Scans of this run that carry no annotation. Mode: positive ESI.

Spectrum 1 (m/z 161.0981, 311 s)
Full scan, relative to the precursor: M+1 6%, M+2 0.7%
42.0342 Th, 1000;
74.0605 Th, 969;
56.0513 Th, 875;
71.0630 Th, 320;
76.0401 Th, 190;
99.0558 Th, 179;
98.0610 Th, 172;
57.0351 Th, 142;
117.0710 Th, 137;
102.0603 Th, 124;
43.0194 Th, 114;
72.0461 Th, 81;
100.0430 Th, 76;
70.0666 Th, 75;
84.0456 Th, 70;
58.0672 Th, 54;
41.0397 Th, 32;
45.0353 Th, 32;
97.0754 Th, 32;
144.0698 Th, 32;
44.0514 Th, 22;
60.0500 Th, 22;
82.0642 Th, 22;
115.0935 Th, 22;
125.0755 Th, 22;
161.1001 Th, 22;
46.0301 Th, 11;
47.0020 Th, 11

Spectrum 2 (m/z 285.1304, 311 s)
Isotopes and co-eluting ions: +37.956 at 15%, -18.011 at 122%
110.0730 Th, 1000;
102.0575 Th, 469;
156.0863 Th, 352;
56.0502 Th, 235;
74.0629 Th, 235;
83.0628 Th, 235;
84.0469 Th, 235;
84.9149 Th, 235;
98.0596 Th, 235;
70.0666 Th, 117;
71.0594 Th, 117;
81.0439 Th, 117;
93.0472 Th, 117;
95.0630 Th, 117;
112.0413 Th, 117;
123.0686 Th, 117;
163.1095 Th, 117;
190.0007 Th, 117;
214.2519 Th, 117;
229.0871 Th, 117;
252.9308 Th, 117;
267.1159 Th, 117;
193.1168 Th, 101;
194.8137 Th, 101;
195.0983 Th, 101;
197.9471 Th, 101;
200.0187 Th, 101;
204.0177 Th, 101

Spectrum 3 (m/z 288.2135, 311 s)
175.1261 Th, 1000;
86.1014 Th, 750;
60.0555 Th, 500;
70.0678 Th, 500;
112.0934 Th, 500;
115.0890 Th, 500;
121.0641 Th, 500;
288.2118 Th, 500;
105.8617 Th, 250;
110.0789 Th, 250;
141.0661 Th, 250;
142.0945 Th, 250;
156.1127 Th, 250;
158.1050 Th, 250;
160.0494 Th, 250;
167.0440 Th, 250;
173.0086 Th, 250;
179.0873 Th, 250;
228.1797 Th, 250;
253.1790 Th, 250;
181.1469 Th, 214;
182.0787 Th, 214;
183.1194 Th, 214;
185.1026 Th, 214;
186.0139 Th, 214;
188.0820 Th, 214;
191.9020 Th, 214;
192.9254 Th, 214

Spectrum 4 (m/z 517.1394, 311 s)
418.2644 Th, 1000;
176.8880 Th, 320;
417.2533 Th, 320;
257.1728 Th, 240;
339.0652 Th, 240;
400.2517 Th, 240;
59.0642 Th, 160;
86.1001 Th, 160;
151.0568 Th, 160;
226.1315 Th, 160;
253.1700 Th, 160;
254.1863 Th, 160;
258.1789 Th, 160;
272.2022 Th, 160;
318.9523 Th, 160;
356.8987 Th, 160;
399.2458 Th, 160;
414.1101 Th, 160;
499.3135 Th, 160;
46.0368 Th, 80;
68.9687 Th, 80;
140.0714 Th, 80;
155.0346 Th, 80;
157.0377 Th, 80;
178.8711 Th, 80;
189.0199 Th, 80;
194.1121 Th, 80;
198.1528 Th, 80

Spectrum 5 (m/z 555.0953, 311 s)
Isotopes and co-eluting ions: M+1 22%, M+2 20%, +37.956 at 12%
555.0929 Th, 1000;
517.3356 Th, 623;
176.8861 Th, 265;
418.2846 Th, 199;
438.2109 Th, 199;
164.0730 Th, 133;
396.1880 Th, 133;
437.2112 Th, 133;
46.0453 Th, 66;
63.8862 Th, 66;
67.0195 Th, 66;
86.0962 Th, 66;
130.0546 Th, 66;
158.1050 Th, 66;
172.1077 Th, 66;
184.0792 Th, 66;
194.0749 Th, 66;
219.1571 Th, 66;
223.9641 Th, 66;
254.1638 Th, 66;
260.8459 Th, 66;
339.0678 Th, 66;
358.8315 Th, 66;
370.1511 Th, 66;
372.1465 Th, 66;
391.3246 Th, 66;
394.8940 Th, 66;
399.3497 Th, 66

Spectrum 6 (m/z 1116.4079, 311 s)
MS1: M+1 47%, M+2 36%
1116.3994 Th, 1000;
438.2079 Th, 59;
555.1227 Th, 59;
555.2816 Th, 59;
712.8569 Th, 59;
978.3845 Th, 59;
84.0237 Th, 29;
176.8824 Th, 29;
230.9094 Th, 29;
301.7422 Th, 29;
319.1054 Th, 29;
349.1383 Th, 29;
360.0011 Th, 29;
381.3719 Th, 29;
396.9773 Th, 29;
426.3393 Th, 29;
443.3123 Th, 29;
522.9350 Th, 29;
528.2640 Th, 29;
554.6691 Th, 29;
584.7932 Th, 29;
624.8737 Th, 29;
637.1554 Th, 29;
683.1842 Th, 29;
749.0451 Th, 29;
752.7305 Th, 29;
826.6086 Th, 29;
870.5572 Th, 29

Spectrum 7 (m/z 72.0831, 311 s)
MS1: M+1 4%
42.0351 Th, 1000;
57.0606 Th, 450;
56.0534 Th, 338;
55.0572 Th, 225;
72.0831 Th, 225;
43.0415 Th, 113;
53.0405 Th, 113;
56.9216 Th, 113;
66.6921 Th, 113;
47.0232 Th, 96;
47.9938 Th, 96;
49.9329 Th, 96;
50.0661 Th, 96;
52.9004 Th, 96;
54.4271 Th, 96;
54.8073 Th, 96;
55.3559 Th, 96;
56.4909 Th, 96;
56.7447 Th, 96;
57.4296 Th, 96;
58.1389 Th, 96;
59.4601 Th, 96;
59.9314 Th, 96;
60.6100 Th, 96;
61.0968 Th, 96;
61.4069 Th, 96;
61.7013 Th, 96;
62.4765 Th, 96

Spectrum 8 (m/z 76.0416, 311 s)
58.0661 Th, 1000;
60.0468 Th, 95;
42.0351 Th, 90;
43.0424 Th, 43;
56.0502 Th, 43;
59.0739 Th, 26

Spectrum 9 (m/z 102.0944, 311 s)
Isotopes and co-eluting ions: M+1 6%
58.0682 Th, 1000;
42.0342 Th, 206;
41.0415 Th, 123;
43.0562 Th, 123;
56.0524 Th, 123;
59.0760 Th, 123;
74.0121 Th, 82;
46.9981 Th, 41;
56.9524 Th, 41;
67.0564 Th, 41;
72.0485 Th, 41;
43.9945 Th, 35;
44.9816 Th, 35;
46.0568 Th, 35;
51.9986 Th, 35;
58.8979 Th, 35;
60.9573 Th, 35;
65.9767 Th, 35;
69.0621 Th, 35;
70.0772 Th, 35;
75.9580 Th, 35;
84.0469 Th, 35;
86.0101 Th, 35;
87.0730 Th, 35;
88.9491 Th, 35;
89.1215 Th, 35;
97.9915 Th, 35

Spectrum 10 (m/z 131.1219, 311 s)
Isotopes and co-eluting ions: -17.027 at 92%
72.0831 Th, 1000;
55.0562 Th, 118;
43.0184 Th, 110;
60.0457 Th, 88;
114.0960 Th, 47

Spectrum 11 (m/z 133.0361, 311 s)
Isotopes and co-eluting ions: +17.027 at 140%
72.0807 Th, 1000;
58.9972 Th, 667;
61.0122 Th, 667;
43.0535 Th, 333;
44.9806 Th, 333;
51.0112 Th, 333;
70.0713 Th, 333;
70.9955 Th, 333;
114.0855 Th, 333;
119.8625 Th, 333;
40.0260 Th, 286;
44.0523 Th, 286;
46.9991 Th, 286;
53.0385 Th, 286;
55.0635 Th, 286;
56.0239 Th, 286;
57.0118 Th, 286;
58.0768 Th, 286;
61.8969 Th, 286;
62.9428 Th, 286;
63.0521 Th, 286;
68.0323 Th, 286;
68.9757 Th, 286;
71.8995 Th, 286;
72.9352 Th, 286;
73.0781 Th, 286;
74.0460 Th, 286;
75.0324 Th, 286

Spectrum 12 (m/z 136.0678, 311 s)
119.0408 Th, 1000;
136.0686 Th, 332;
92.0278 Th, 301;
91.0570 Th, 260;
67.0334 Th, 124;
77.0064 Th, 82;
79.0584 Th, 82;
94.0462 Th, 82;
107.0537 Th, 82;
109.0125 Th, 82;
120.0826 Th, 82;
40.0091 Th, 41;
43.0175 Th, 41;
55.0312 Th, 41;
65.0451 Th, 41;
68.9780 Th, 41;
74.9935 Th, 41;
82.0452 Th, 41;
117.0603 Th, 41;
118.0660 Th, 41;
45.0098 Th, 35;
51.9510 Th, 35;
53.0395 Th, 35;
53.9977 Th, 35;
56.0218 Th, 35;
57.9890 Th, 35;
62.8971 Th, 35;
67.9362 Th, 35

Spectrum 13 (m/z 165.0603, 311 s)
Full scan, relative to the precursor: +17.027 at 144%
83.0001 Th, 1000;
111.0068 Th, 385;
101.0110 Th, 206;
95.0520 Th, 165;
77.0384 Th, 124;
98.9789 Th, 124;
119.0668 Th, 124;
122.0993 Th, 82;
148.0526 Th, 82;
45.0344 Th, 41;
56.9662 Th, 41;
59.8868 Th, 41;
80.0324 Th, 41;
91.0651 Th, 41;
92.0481 Th, 41;
120.0888 Th, 41;
123.0546 Th, 41;
123.9949 Th, 41;
137.0671 Th, 41;
40.0384 Th, 35;
48.0318 Th, 35;
55.9724 Th, 35;
112.0026 Th, 35;
112.9371 Th, 35;
113.9955 Th, 35;
116.0453 Th, 35;
117.9866 Th, 35;
120.8786 Th, 35

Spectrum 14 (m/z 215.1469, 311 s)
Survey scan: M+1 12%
72.0819 Th, 1000;
215.1477 Th, 90;
70.0678 Th, 68;
44.0505 Th, 45;
58.0672 Th, 45;
83.0039 Th, 45;
98.0652 Th, 45;
98.9747 Th, 45;
112.0829 Th, 45;
71.0452 Th, 23;
100.0767 Th, 23;
101.0138 Th, 23;
111.0083 Th, 23;
114.0510 Th, 23;
115.0452 Th, 23;
128.0748 Th, 23;
154.9349 Th, 23;
163.0970 Th, 23;
148.0406 Th, 19;
149.0872 Th, 19;
151.0965 Th, 19;
152.1452 Th, 19;
152.8203 Th, 19;
153.0827 Th, 19;
156.0670 Th, 19;
156.1794 Th, 19;
158.0608 Th, 19;
159.1351 Th, 19

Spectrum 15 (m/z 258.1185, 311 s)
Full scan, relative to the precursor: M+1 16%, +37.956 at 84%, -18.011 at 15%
84.0456 Th, 1000;
130.0546 Th, 421;
70.0666 Th, 256;
98.9817 Th, 194;
56.0513 Th, 78;
86.0962 Th, 78;
129.0756 Th, 78;
40.9605 Th, 39;
60.0391 Th, 39;
71.9221 Th, 39;
72.0807 Th, 39;
83.0500 Th, 39;
85.0782 Th, 39;
101.0618 Th, 39;
102.0561 Th, 39;
113.9745 Th, 39;
126.0960 Th, 39;
137.0721 Th, 39;
146.1079 Th, 39;
147.0795 Th, 39;
155.0276 Th, 39;
156.8158 Th, 39;
184.0773 Th, 39;
187.0523 Th, 39;
198.1270 Th, 39;
201.1114 Th, 39;
218.9699 Th, 39;
221.8219 Th, 39

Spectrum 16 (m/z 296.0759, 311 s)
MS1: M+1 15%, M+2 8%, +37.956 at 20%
46.0663 Th, 1000;
84.0456 Th, 336;
119.0776 Th, 336;
140.1512 Th, 336;
149.0323 Th, 336;
80.9111 Th, 168;
86.0962 Th, 168;
98.9817 Th, 168;
124.0794 Th, 168;
130.0498 Th, 168;
133.0478 Th, 168;
173.0345 Th, 168;
188.1707 Th, 168;
189.9136 Th, 168;
223.9894 Th, 168;
262.8402 Th, 168;
179.9912 Th, 144;
181.9896 Th, 144;
183.9419 Th, 144;
184.0620 Th, 144;
185.9219 Th, 144;
187.8469 Th, 144;
192.1103 Th, 144;
194.2100 Th, 144;
194.7843 Th, 144;
202.1671 Th, 144;
208.2366 Th, 144;
210.1168 Th, 144

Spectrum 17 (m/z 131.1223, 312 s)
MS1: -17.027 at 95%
72.0831 Th, 1000;
43.0212 Th, 100;
114.0945 Th, 55;
60.0478 Th, 41;
55.0551 Th, 38;
44.0514 Th, 12;
71.8780 Th, 12

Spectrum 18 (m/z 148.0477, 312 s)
74.0072 Th, 1000;
46.9952 Th, 312;
88.0250 Th, 139;
102.0021 Th, 88;
58.0650 Th, 47;
72.0843 Th, 47;
44.9806 Th, 38;
120.0148 Th, 38;
84.0842 Th, 28;
133.0234 Th, 28;
44.0504 Th, 19;
56.0481 Th, 19;
60.0805 Th, 19;
64.9306 Th, 19;
65.0416 Th, 19;
87.0166 Th, 19;
114.0945 Th, 19;
148.0508 Th, 19

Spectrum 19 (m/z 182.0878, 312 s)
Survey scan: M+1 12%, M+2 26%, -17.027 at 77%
91.0556 Th, 1000;
119.0530 Th, 457;
136.0783 Th, 380;
123.0467 Th, 292;
95.0519 Th, 266;
77.0396 Th, 90;
98.9760 Th, 79;
118.0675 Th, 77;
147.0453 Th, 55;
107.0551 Th, 37;
83.0000 Th, 30;
99.9810 Th, 30;
103.0580 Th, 22;
109.0711 Th, 22;
134.0612 Th, 22;
165.0645 Th, 22;
51.0252 Th, 15;
65.0428 Th, 15;
67.0552 Th, 15;
71.9543 Th, 15;
81.0451 Th, 15;
94.0462 Th, 15;
96.0617 Th, 15;
97.0518 Th, 15;
105.0492 Th, 15;
111.0097 Th, 15;
112.0605 Th, 15;
121.0702 Th, 15

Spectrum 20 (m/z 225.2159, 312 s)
96.0823 Th, 1000;
91.0556 Th, 382;
83.0013 Th, 286;
119.0530 Th, 286;
136.0800 Th, 286;
70.0689 Th, 191;
77.0384 Th, 191;
93.0729 Th, 191;
95.0533 Th, 191;
98.9788 Th, 191;
101.0123 Th, 191;
111.0082 Th, 191;
123.0498 Th, 191;
124.0324 Th, 191;
55.0301 Th, 95;
58.0682 Th, 95;
68.0520 Th, 95;
80.0285 Th, 95;
84.0893 Th, 95;
99.9839 Th, 95;
106.0179 Th, 95;
107.0478 Th, 95;
109.0711 Th, 95;
110.0670 Th, 95;
138.0907 Th, 95;
139.1248 Th, 95;
147.0453 Th, 95;
149.0992 Th, 95

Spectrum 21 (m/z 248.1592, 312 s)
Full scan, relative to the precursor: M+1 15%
85.0301 Th, 1000;
87.0467 Th, 754;
103.0465 Th, 180;
60.0805 Th, 120;
70.0689 Th, 120;
129.0851 Th, 120;
43.0193 Th, 60;
45.0353 Th, 60;
47.9899 Th, 60;
57.0362 Th, 60;
83.0000 Th, 60;
93.9971 Th, 60;
100.0598 Th, 60;
113.8874 Th, 60;
127.0367 Th, 60;
136.0718 Th, 60;
143.0946 Th, 60;
144.1034 Th, 60;
145.1005 Th, 60;
159.0410 Th, 60;
167.0766 Th, 60;
170.8874 Th, 60;
184.0962 Th, 60;
230.1837 Th, 60;
244.8384 Th, 60;
51.0443 Th, 52;
52.0138 Th, 52;
159.9604 Th, 52

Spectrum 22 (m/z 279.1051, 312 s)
149.0254 Th, 1000;
201.0535 Th, 197;
57.0733 Th, 148;
279.1086 Th, 135;
178.8785 Th, 36;
41.0405 Th, 27;
121.0346 Th, 27;
158.0730 Th, 27;
84.0468 Th, 18;
98.9746 Th, 18;
122.0774 Th, 18;
173.0640 Th, 18;
196.9753 Th, 18;
266.0052 Th, 18

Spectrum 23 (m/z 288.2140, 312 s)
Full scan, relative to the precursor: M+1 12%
149.0254 Th, 1000;
86.0987 Th, 431;
175.1278 Th, 431;
288.2140 Th, 431;
60.0576 Th, 288;
70.0701 Th, 288;
201.0574 Th, 288;
271.1898 Th, 288;
279.1039 Th, 288;
49.0205 Th, 144;
57.0723 Th, 144;
84.0816 Th, 144;
97.0781 Th, 144;
106.0903 Th, 144;
112.0933 Th, 144;
116.0755 Th, 144;
156.0880 Th, 144;
158.0907 Th, 144;
158.9790 Th, 144;
176.0534 Th, 144;
180.8575 Th, 144;
187.1079 Th, 144;
253.1743 Th, 144;
267.3133 Th, 144;
185.0967 Th, 123;
186.0751 Th, 123;
188.0029 Th, 123;
188.1975 Th, 123

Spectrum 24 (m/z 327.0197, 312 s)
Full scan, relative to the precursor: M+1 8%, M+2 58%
98.9872 Th, 1000;
212.8553 Th, 191;
57.0733 Th, 95;
70.0654 Th, 95;
79.9556 Th, 95;
134.0335 Th, 95;
153.0722 Th, 95;
174.7839 Th, 95;
174.9995 Th, 95;
194.0572 Th, 95;
251.0634 Th, 95;
262.0796 Th, 95;
273.8950 Th, 95;
290.8204 Th, 95;
317.9013 Th, 95;
206.0016 Th, 82;
206.9244 Th, 82;
209.1196 Th, 82;
209.2456 Th, 82;
210.0861 Th, 82;
210.8425 Th, 82;
213.8570 Th, 82;
215.0363 Th, 82;
216.1568 Th, 82;
216.7729 Th, 82;
219.1299 Th, 82;
220.1004 Th, 82;
221.0522 Th, 82

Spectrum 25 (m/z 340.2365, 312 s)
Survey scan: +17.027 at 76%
340.2357 Th, 1000;
178.8803 Th, 293;
241.1580 Th, 293;
176.8785 Th, 176;
58.0671 Th, 117;
90.0593 Th, 117;
162.9067 Th, 117;
307.0060 Th, 117;
44.0523 Th, 59;
45.0475 Th, 59;
62.0606 Th, 59;
73.0107 Th, 59;
98.9928 Th, 59;
126.0896 Th, 59;
128.1129 Th, 59;
136.0734 Th, 59;
152.0948 Th, 59;
173.9599 Th, 59;
196.1064 Th, 59;
213.1321 Th, 59;
218.9884 Th, 59;
225.1707 Th, 59;
236.2444 Th, 59;
295.1697 Th, 59;
298.0815 Th, 59;
312.2312 Th, 59;
327.4029 Th, 59;
333.2597 Th, 59

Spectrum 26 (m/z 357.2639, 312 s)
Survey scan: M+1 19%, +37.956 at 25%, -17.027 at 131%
84.0803 Th, 1000;
340.2435 Th, 634;
183.1630 Th, 476;
62.0584 Th, 317;
176.8804 Th, 317;
357.2675 Th, 317;
80.0172 Th, 158;
85.0237 Th, 158;
149.8878 Th, 158;
183.9399 Th, 158;
211.1487 Th, 158;
240.7784 Th, 158;
241.9946 Th, 158;
266.3262 Th, 158;
233.0819 Th, 136;
235.7349 Th, 136;
236.8842 Th, 136;
237.0357 Th, 136;
238.0472 Th, 136;
239.2999 Th, 136;
241.1645 Th, 136;
242.2548 Th, 136;
247.8847 Th, 136;
249.0610 Th, 136;
250.1090 Th, 136;
250.8340 Th, 136;
252.7228 Th, 136;
255.2335 Th, 136

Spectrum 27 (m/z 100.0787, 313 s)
41.0414 Th, 1000;
100.0780 Th, 1000;
43.0175 Th, 500;
58.0307 Th, 500;
69.0398 Th, 500;
98.0721 Th, 500;
40.0384 Th, 428;
43.9283 Th, 428;
44.0523 Th, 428;
48.9330 Th, 428;
49.9260 Th, 428;
50.0273 Th, 428;
51.9297 Th, 428;
53.0139 Th, 428;
54.0369 Th, 428;
54.9092 Th, 428;
55.0551 Th, 428;
56.0597 Th, 428;
56.9778 Th, 428;
57.0850 Th, 428;
59.0490 Th, 428;
60.9386 Th, 428;
62.9784 Th, 428;
63.9390 Th, 428;
64.9544 Th, 428;
66.9194 Th, 428;
67.0414 Th, 428;
67.9500 Th, 428

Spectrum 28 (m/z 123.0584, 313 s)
80.0512 Th, 1000;
42.0350 Th, 916;
72.0819 Th, 210;
78.0346 Th, 195;
123.0576 Th, 190;
55.0562 Th, 177;
41.0288 Th, 142;
53.0384 Th, 142;
56.0513 Th, 107;
58.0639 Th, 107;
77.0409 Th, 107;
82.0515 Th, 107;
51.0252 Th, 71;
57.0574 Th, 71;
94.0693 Th, 71;
40.0215 Th, 35;
44.0131 Th, 35;
52.0189 Th, 35;
66.8804 Th, 35;
67.0379 Th, 35;
79.0284 Th, 35;
81.0514 Th, 35;
96.0507 Th, 35;
106.0353 Th, 35;
118.0889 Th, 35;
46.0758 Th, 30;
47.0357 Th, 30;
47.9986 Th, 30

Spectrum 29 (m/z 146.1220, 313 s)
58.0661 Th, 1000;
100.0752 Th, 876;
82.0667 Th, 264;
44.0514 Th, 198;
55.0541 Th, 198;
60.0837 Th, 198;
67.0425 Th, 198;
72.0843 Th, 198;
56.0502 Th, 132;
57.0457 Th, 132;
69.0340 Th, 132;
83.0743 Th, 132;
87.0336 Th, 132;
91.0543 Th, 132;
98.0164 Th, 132;
41.0369 Th, 66;
42.0332 Th, 66;
43.0193 Th, 66;
45.0372 Th, 66;
59.0360 Th, 66;
62.9316 Th, 66;
65.0405 Th, 66;
76.0106 Th, 66;
80.0486 Th, 66;
84.0868 Th, 66;
86.0661 Th, 66;
89.0817 Th, 66;
98.9760 Th, 66

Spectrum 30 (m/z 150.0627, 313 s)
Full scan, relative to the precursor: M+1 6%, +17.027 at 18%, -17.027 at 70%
61.0111 Th, 1000;
56.0492 Th, 599;
74.0254 Th, 131;
87.0284 Th, 99;
44.0476 Th, 35;
58.9950 Th, 35;
70.0642 Th, 35;
76.0033 Th, 35;
84.0481 Th, 35;
104.0548 Th, 35;
44.9825 Th, 24;
48.9920 Th, 24;
67.0575 Th, 24;
85.0327 Th, 24;
100.0808 Th, 24;
102.0603 Th, 24;
133.0332 Th, 24;
41.0369 Th, 12;
46.0329 Th, 12;
46.9981 Th, 12;
53.0395 Th, 12;
62.9149 Th, 12;
65.0428 Th, 12;
66.0440 Th, 12;
68.0323 Th, 12;
72.0079 Th, 12;
77.0076 Th, 12;
94.0707 Th, 12

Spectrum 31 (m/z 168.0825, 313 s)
95.0629 Th, 1000;
68.0508 Th, 159;
109.0653 Th, 151;
124.0887 Th, 134;
97.0809 Th, 124;
107.0652 Th, 116;
82.0553 Th, 73;
83.0615 Th, 64;
80.0524 Th, 44;
56.0513 Th, 41;
42.0350 Th, 20;
67.0437 Th, 20;
93.0430 Th, 20;
94.0666 Th, 20;
41.0387 Th, 13;
45.0362 Th, 13;
61.0111 Th, 13;
70.0666 Th, 13;
81.0590 Th, 13;
150.0617 Th, 13

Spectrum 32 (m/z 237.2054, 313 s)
125.0738 Th, 1000;
107.0623 Th, 270;
95.0602 Th, 162;
68.0543 Th, 108;
97.0809 Th, 108;
108.0476 Th, 108;
41.0414 Th, 54;
45.9795 Th, 54;
55.9703 Th, 54;
80.0512 Th, 54;
82.0553 Th, 54;
113.1283 Th, 54;
124.0919 Th, 54;
146.0704 Th, 54;
148.0114 Th, 54;
150.0548 Th, 54;
159.0694 Th, 54;
178.8822 Th, 54;
189.8670 Th, 54;
193.0288 Th, 54;
193.9456 Th, 54;
202.0391 Th, 54;
212.9845 Th, 54;
226.2877 Th, 54;
54.9623 Th, 46;
59.0512 Th, 46;
158.8532 Th, 46;
160.8522 Th, 46

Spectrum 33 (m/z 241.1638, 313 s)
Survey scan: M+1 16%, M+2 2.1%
98.9788 Th, 1000;
241.1623 Th, 673;
58.0671 Th, 84;
84.0829 Th, 64;
128.1145 Th, 64;
196.1084 Th, 51;
110.0729 Th, 26;
125.0738 Th, 26;
196.9773 Th, 26;
213.1691 Th, 26;
223.9871 Th, 26;
40.9577 Th, 13;
54.9894 Th, 13;
70.0713 Th, 13;
85.0690 Th, 13;
95.0889 Th, 13;
96.9356 Th, 13;
98.1013 Th, 13;
100.1216 Th, 13;
102.0517 Th, 13;
104.0017 Th, 13;
108.0695 Th, 13;
114.0569 Th, 13;
116.9934 Th, 13;
118.9717 Th, 13;
124.0919 Th, 13;
126.0265 Th, 13;
139.0784 Th, 13

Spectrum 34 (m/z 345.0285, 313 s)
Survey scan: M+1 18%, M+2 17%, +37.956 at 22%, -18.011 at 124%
241.1689 Th, 1000;
98.9760 Th, 800;
58.0650 Th, 600;
130.9342 Th, 600;
42.0396 Th, 200;
112.0501 Th, 200;
134.1003 Th, 200;
175.8949 Th, 200;
178.8747 Th, 200;
196.0868 Th, 200;
246.1023 Th, 200;
249.0965 Th, 200;
287.9396 Th, 200;
297.7686 Th, 200;
299.1209 Th, 200;
305.3707 Th, 200;
325.6836 Th, 200;
328.1102 Th, 200;
240.2705 Th, 171;
240.8961 Th, 171;
242.0230 Th, 171;
242.2745 Th, 171;
244.3021 Th, 171;
245.1112 Th, 171;
245.7607 Th, 171;
245.9436 Th, 171;
246.7465 Th, 171;
246.9894 Th, 171

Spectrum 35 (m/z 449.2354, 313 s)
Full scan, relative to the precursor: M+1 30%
175.1241 Th, 1000;
259.1552 Th, 493;
431.2368 Th, 369;
70.0666 Th, 246;
146.0704 Th, 246;
158.0978 Th, 246;
174.0638 Th, 246;
216.1402 Th, 246;
256.7491 Th, 246;
275.1174 Th, 246;
405.2152 Th, 246;
407.1327 Th, 246;
62.0241 Th, 123;
74.0604 Th, 123;
112.0903 Th, 123;
113.0655 Th, 123;
114.1335 Th, 123;
115.0919 Th, 123;
129.1154 Th, 123;
144.0764 Th, 123;
149.9188 Th, 123;
160.0849 Th, 123;
163.0717 Th, 123;
176.8804 Th, 123;
199.1133 Th, 123;
215.1125 Th, 123;
218.1968 Th, 123;
232.1431 Th, 123

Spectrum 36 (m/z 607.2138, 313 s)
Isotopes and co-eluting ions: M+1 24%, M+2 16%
607.2131 Th, 1000;
563.1877 Th, 328;
533.1784 Th, 199;
449.2378 Th, 109;
545.1708 Th, 109;
577.1981 Th, 109;
279.0193 Th, 72;
418.1118 Th, 72;
430.1226 Th, 72;
89.0830 Th, 36;
117.1074 Th, 36;
119.1250 Th, 36;
198.7822 Th, 36;
240.9550 Th, 36;
259.1529 Th, 36;
287.2104 Th, 36;
300.7760 Th, 36;
321.0865 Th, 36;
387.2897 Th, 36;
414.0984 Th, 36;
434.1367 Th, 36;
437.3343 Th, 36;
454.3428 Th, 36;
462.1225 Th, 36;
462.9748 Th, 36;
491.6926 Th, 36;
492.1446 Th, 36;
508.8389 Th, 36

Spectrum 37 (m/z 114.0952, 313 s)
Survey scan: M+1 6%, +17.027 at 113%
72.0831 Th, 1000;
43.0184 Th, 690;
41.0387 Th, 601;
55.0551 Th, 563;
44.0514 Th, 306;
68.0485 Th, 306;
60.0434 Th, 153;
70.0301 Th, 153;
40.0117 Th, 76;
69.0749 Th, 76;
96.0493 Th, 76;
42.0359 Th, 66;
47.0328 Th, 66;
52.8932 Th, 66;
53.0036 Th, 66;
53.9182 Th, 66;
55.8935 Th, 66;
56.9364 Th, 66;
57.9333 Th, 66;
61.0154 Th, 66;
72.9399 Th, 66;
75.9016 Th, 66;
77.9675 Th, 66;
82.0616 Th, 66;
83.0884 Th, 66;
83.9154 Th, 66;
84.0404 Th, 66;
88.9385 Th, 66

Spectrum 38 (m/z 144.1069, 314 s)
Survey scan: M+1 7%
85.0288 Th, 1000;
58.0660 Th, 518;
60.0816 Th, 310;
57.0340 Th, 105;
59.0738 Th, 58;
44.0514 Th, 23;
45.0579 Th, 23;
41.0432 Th, 12;
43.0331 Th, 12;
57.8948 Th, 12;
64.0267 Th, 12;
72.0795 Th, 12;
85.9970 Th, 12;
98.0832 Th, 12;
109.9358 Th, 12;
41.9203 Th, 10;
42.0341 Th, 10;
43.9339 Th, 10;
46.0300 Th, 10;
53.0139 Th, 10;
55.9513 Th, 10;
58.8979 Th, 10;
65.9127 Th, 10;
67.0333 Th, 10;
68.0543 Th, 10;
70.0654 Th, 10;
71.0689 Th, 10;
83.0756 Th, 10

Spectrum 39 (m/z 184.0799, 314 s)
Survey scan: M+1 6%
125.0015 Th, 1000;
86.0987 Th, 593;
82.9975 Th, 445;
98.9886 Th, 251;
85.0327 Th, 214;
111.0067 Th, 214;
71.0724 Th, 171;
60.0794 Th, 128;
91.0556 Th, 128;
149.0408 Th, 128;
45.0334 Th, 85;
56.0513 Th, 85;
58.0639 Th, 85;
96.0878 Th, 85;
101.0081 Th, 85;
104.1150 Th, 85;
121.0424 Th, 85;
184.0771 Th, 85;
43.0119 Th, 43;
70.0642 Th, 43;
80.9755 Th, 43;
91.9967 Th, 43;
93.0512 Th, 43;
95.0519 Th, 43;
97.0463 Th, 43;
101.9481 Th, 43;
103.0565 Th, 43;
110.0744 Th, 43

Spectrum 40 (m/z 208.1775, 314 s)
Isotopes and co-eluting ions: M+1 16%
208.1756 Th, 1000;
193.1517 Th, 342;
192.1452 Th, 120;
74.0616 Th, 80;
178.1292 Th, 80;
43.0175 Th, 40;
57.0372 Th, 40;
59.0501 Th, 40;
72.0544 Th, 40;
86.0987 Th, 40;
94.0393 Th, 40;
101.9481 Th, 40;
106.9693 Th, 40;
110.0582 Th, 40;
121.0393 Th, 40;
121.9486 Th, 40;
125.0062 Th, 40;
137.0884 Th, 40;
146.0262 Th, 40;
148.0422 Th, 40;
165.1258 Th, 40;
44.0514 Th, 34;
50.0680 Th, 34;
56.0144 Th, 34;
139.0287 Th, 34;
140.0496 Th, 34;
143.0593 Th, 34;
143.8437 Th, 34

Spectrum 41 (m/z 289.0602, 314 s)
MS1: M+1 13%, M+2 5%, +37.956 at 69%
140.0247 Th, 1000;
158.0306 Th, 1000;
186.0367 Th, 1000;
208.1817 Th, 1000;
243.0538 Th, 1000;
112.0278 Th, 667;
116.0179 Th, 667;
175.1315 Th, 667;
176.1298 Th, 667;
214.0235 Th, 667;
215.0651 Th, 667;
60.0467 Th, 333;
86.0948 Th, 333;
87.0926 Th, 333;
123.0561 Th, 333;
151.0532 Th, 333;
159.0640 Th, 333;
169.0222 Th, 333;
177.9192 Th, 333;
188.0086 Th, 333;
193.1498 Th, 333;
197.0463 Th, 333;
263.9485 Th, 333;
270.0130 Th, 333;
272.1718 Th, 333;
55.0561 Th, 286;
57.9280 Th, 286;
66.0029 Th, 286

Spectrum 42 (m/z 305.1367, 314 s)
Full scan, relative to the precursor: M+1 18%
150.0634 Th, 1000;
270.0961 Th, 969;
110.0729 Th, 660;
112.0903 Th, 660;
214.0975 Th, 528;
226.1080 Th, 528;
244.1220 Th, 528;
200.0861 Th, 396;
232.1173 Th, 396;
243.1393 Th, 396;
261.1499 Th, 396;
288.1065 Th, 396;
83.0615 Th, 264;
124.0840 Th, 264;
140.0829 Th, 264;
147.0265 Th, 264;
152.0705 Th, 264;
176.0757 Th, 264;
186.1038 Th, 264;
199.0974 Th, 264;
241.1143 Th, 264;
242.0973 Th, 264;
259.1370 Th, 264;
305.1398 Th, 264;
90.0406 Th, 132;
95.0615 Th, 132;
97.1072 Th, 132;
120.0533 Th, 132

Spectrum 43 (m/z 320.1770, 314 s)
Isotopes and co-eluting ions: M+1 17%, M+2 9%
104.0533 Th, 1000;
130.0945 Th, 1000;
129.1058 Th, 800;
146.0653 Th, 800;
84.0829 Th, 600;
98.0623 Th, 600;
124.0793 Th, 400;
147.1220 Th, 400;
56.0576 Th, 200;
112.0605 Th, 200;
116.0755 Th, 200;
123.0685 Th, 200;
182.0615 Th, 200;
193.8810 Th, 200;
196.1792 Th, 200;
200.0921 Th, 200;
204.9922 Th, 200;
228.0882 Th, 200;
241.8175 Th, 200;
243.1327 Th, 200;
261.1317 Th, 200;
270.1169 Th, 200;
278.1608 Th, 200;
283.8382 Th, 200;
289.9965 Th, 200;
299.8407 Th, 200;
320.1805 Th, 200;
226.1017 Th, 171

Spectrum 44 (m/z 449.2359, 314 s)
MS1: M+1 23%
449.2347 Th, 1000;
259.1438 Th, 166;
175.1278 Th, 124;
74.0628 Th, 83;
116.0785 Th, 83;
146.0721 Th, 83;
158.0942 Th, 83;
174.0619 Th, 83;
213.1485 Th, 83;
252.9239 Th, 83;
405.2180 Th, 83;
413.2036 Th, 83;
44.0103 Th, 41;
70.0630 Th, 41;
100.0541 Th, 41;
104.0519 Th, 41;
112.0947 Th, 41;
126.0691 Th, 41;
144.0848 Th, 41;
185.1139 Th, 41;
212.1136 Th, 41;
216.1443 Th, 41;
224.1091 Th, 41;
241.1448 Th, 41;
258.1584 Th, 41;
261.7543 Th, 41;
275.1010 Th, 41;
287.2151 Th, 41

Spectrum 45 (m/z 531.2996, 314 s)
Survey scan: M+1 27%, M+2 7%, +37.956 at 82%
398.2155 Th, 1000;
329.1929 Th, 648;
416.2316 Th, 648;
116.0755 Th, 519;
203.1111 Th, 389;
449.2318 Th, 389;
86.0987 Th, 259;
176.8766 Th, 259;
197.1351 Th, 259;
301.1929 Th, 259;
303.1301 Th, 259;
304.1562 Th, 259;
353.2016 Th, 259;
363.1863 Th, 259;
370.2238 Th, 259;
380.2006 Th, 259;
388.2499 Th, 259;
407.1950 Th, 259;
469.2493 Th, 259;
495.2796 Th, 259;
513.3026 Th, 259;
134.9119 Th, 130;
148.9464 Th, 130;
171.0785 Th, 130;
189.0970 Th, 130;
213.1301 Th, 130;
228.1561 Th, 130;
241.1077 Th, 130

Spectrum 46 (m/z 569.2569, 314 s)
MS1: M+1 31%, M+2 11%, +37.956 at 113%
569.2538 Th, 1000;
329.1852 Th, 62;
398.2127 Th, 62;
472.2009 Th, 62;
98.0860 Th, 31;
162.9174 Th, 31;
268.1342 Th, 31;
268.8112 Th, 31;
281.8363 Th, 31;
284.1864 Th, 31;
299.2886 Th, 31;
346.7577 Th, 31;
354.1822 Th, 31;
358.2696 Th, 31;
363.1783 Th, 31;
390.9184 Th, 31;
396.1597 Th, 31;
412.6753 Th, 31;
416.2202 Th, 31;
436.9346 Th, 31;
531.2946 Th, 31;
555.6091 Th, 31;
385.6706 Th, 27;
387.1652 Th, 27;
389.4000 Th, 27;
392.3034 Th, 27;
393.4622 Th, 27;
395.1031 Th, 27

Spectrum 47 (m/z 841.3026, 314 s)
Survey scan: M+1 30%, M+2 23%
841.2994 Th, 1000;
569.2538 Th, 82;
79.0396 Th, 20;
176.8841 Th, 20;
239.1217 Th, 20;
266.1220 Th, 20;
288.9062 Th, 20;
292.1713 Th, 20;
316.6996 Th, 20;
339.2849 Th, 20;
405.8633 Th, 20;
411.9505 Th, 20;
438.1281 Th, 20;
493.2238 Th, 20;
509.7110 Th, 20;
536.9916 Th, 20;
585.2822 Th, 20;
599.0023 Th, 20;
602.9471 Th, 20;
628.7752 Th, 20;
685.3416 Th, 20;
701.9231 Th, 20;
708.7609 Th, 20;
737.7102 Th, 20;
738.3287 Th, 20;
742.0681 Th, 20;
745.8362 Th, 20;
761.0697 Th, 20

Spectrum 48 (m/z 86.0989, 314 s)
41.0405 Th, 1000;
42.0341 Th, 1000;
57.0584 Th, 1000;
69.0749 Th, 1000;
43.0184 Th, 857;
43.9302 Th, 857;
44.0514 Th, 857;
45.0428 Th, 857;
45.9271 Th, 857;
46.9287 Th, 857;
48.0512 Th, 857;
50.9239 Th, 857;
51.0523 Th, 857;
51.9054 Th, 857;
56.0481 Th, 857;
61.9565 Th, 857;
64.0897 Th, 857;
70.0713 Th, 857;
70.9481 Th, 857;
75.9837 Th, 857;
80.9514 Th, 857;
84.0738 Th, 857

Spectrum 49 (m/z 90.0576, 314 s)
44.0504 Th, 1000;
42.0332 Th, 45;
43.0396 Th, 15;
43.9227 Th, 15;
40.9505 Th, 13;
41.9094 Th, 13;
47.9324 Th, 13;
49.9418 Th, 13;
53.0456 Th, 13;
59.0123 Th, 13;
61.0275 Th, 13;
62.0218 Th, 13;
62.9450 Th, 13;
64.0930 Th, 13;
70.9315 Th, 13;
71.0771 Th, 13;
72.8991 Th, 13;
73.0480 Th, 13;
75.9481 Th, 13;
76.9829 Th, 13;
82.0362 Th, 13;
86.0452 Th, 13;
87.0887 Th, 13

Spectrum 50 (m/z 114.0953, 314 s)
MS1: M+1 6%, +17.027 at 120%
43.0175 Th, 1000;
68.0508 Th, 868;
55.0561 Th, 668;
72.0807 Th, 590;
44.0495 Th, 472;
41.0396 Th, 354;
60.0478 Th, 354;
114.0959 Th, 354;
42.0359 Th, 236;
53.0036 Th, 236;
70.0654 Th, 236;
69.0305 Th, 118;
46.0358 Th, 101;
46.9769 Th, 101;
50.9751 Th, 101;
51.9236 Th, 101;
53.9254 Th, 101;
54.0390 Th, 101;
56.0544 Th, 101;
57.0595 Th, 101;
57.9162 Th, 101;
61.0473 Th, 101;
61.9765 Th, 101;
72.9843 Th, 101;
73.8960 Th, 101;
76.0069 Th, 101;
77.0408 Th, 101;
78.0432 Th, 101

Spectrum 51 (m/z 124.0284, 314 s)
42.0350 Th, 1000;
95.0601 Th, 58;
82.9987 Th, 38;
82.0527 Th, 31;
56.0513 Th, 23;
68.0508 Th, 23;
78.0346 Th, 23;
80.0486 Th, 23;
109.0667 Th, 23;
41.9085 Th, 15;
43.0368 Th, 15;
81.0476 Th, 15;
97.0781 Th, 15;
111.0067 Th, 15

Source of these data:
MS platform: ABI Sciex 6600 TripleTOF
This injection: run type: pooled QC; material: Breast cancer cells; treatment: quality control; sample source: MCF-7 cell
Study: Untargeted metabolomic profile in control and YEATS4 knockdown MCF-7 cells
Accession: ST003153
